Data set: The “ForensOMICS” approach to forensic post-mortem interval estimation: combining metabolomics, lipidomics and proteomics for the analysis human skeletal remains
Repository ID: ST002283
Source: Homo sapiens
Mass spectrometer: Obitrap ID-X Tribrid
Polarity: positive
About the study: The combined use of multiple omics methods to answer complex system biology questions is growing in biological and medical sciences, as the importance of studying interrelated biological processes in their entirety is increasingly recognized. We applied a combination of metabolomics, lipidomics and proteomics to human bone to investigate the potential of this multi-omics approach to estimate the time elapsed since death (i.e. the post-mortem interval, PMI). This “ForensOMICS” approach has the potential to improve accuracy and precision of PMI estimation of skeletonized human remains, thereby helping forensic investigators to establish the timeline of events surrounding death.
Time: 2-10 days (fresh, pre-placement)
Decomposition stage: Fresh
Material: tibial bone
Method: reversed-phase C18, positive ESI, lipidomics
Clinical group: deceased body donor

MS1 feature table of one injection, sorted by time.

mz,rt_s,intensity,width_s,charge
821.5690,619,7.7e5,2,-
826.7109,619,3.4e5,15,-
1015.8127,619,3.1e5,11,-
902.7792,620,1.9e6,12,1
911.8022,620,8.0e5,10,-
633.6367,620,4.1e5,5,-
885.7139,621,1.8e6,11,-
592.4189,621,5.8e5,3,-
519.0423,621,3.6e5,6,-
927.7038,621,8.0e5,9,-
873.7417,621,4.4e5,6,-
636.4436,621,3.8e5,3,-
614.6227,621,3.1e5,3,-
558.4173,622,3.1e5,4,-
928.7976,623,4.4e5,23,-
698.6075,623,1.1e6,5,-
726.6388,623,9.9e5,4,1
970.8049,623,5.1e5,6,-
497.4241,623,4.3e5,5,-
760.6445,624,9.2e5,5,-
977.8501,624,6.8e5,4,-
663.5704,624,6.3e5,5,-
771.6471,624,3.1e5,2,-
680.5969,625,7.2e5,6,1
621.7696,625,5.1e5,4,-
676.6597,625,8.7e5,4,1
684.6141,625,6.9e5,7,-
989.8549,625,6.1e5,7,-
1025.8470,625,4.9e5,8,1
761.6477,625,4.3e5,7,-
585.4401,625,3.3e5,4,-
994.8611,626,1.6e6,13,1
838.7472,626,1.4e6,9,1
953.7193,626,9.2e5,11,-
1003.8638,626,5.6e5,3,1
999.8276,626,5.1e5,5,-
928.7067,626,4.5e5,10,-
771.0500,626,4.5e5,3,-
875.7521,626,3.8e5,11,-
577.5184,626,3.2e5,6,-
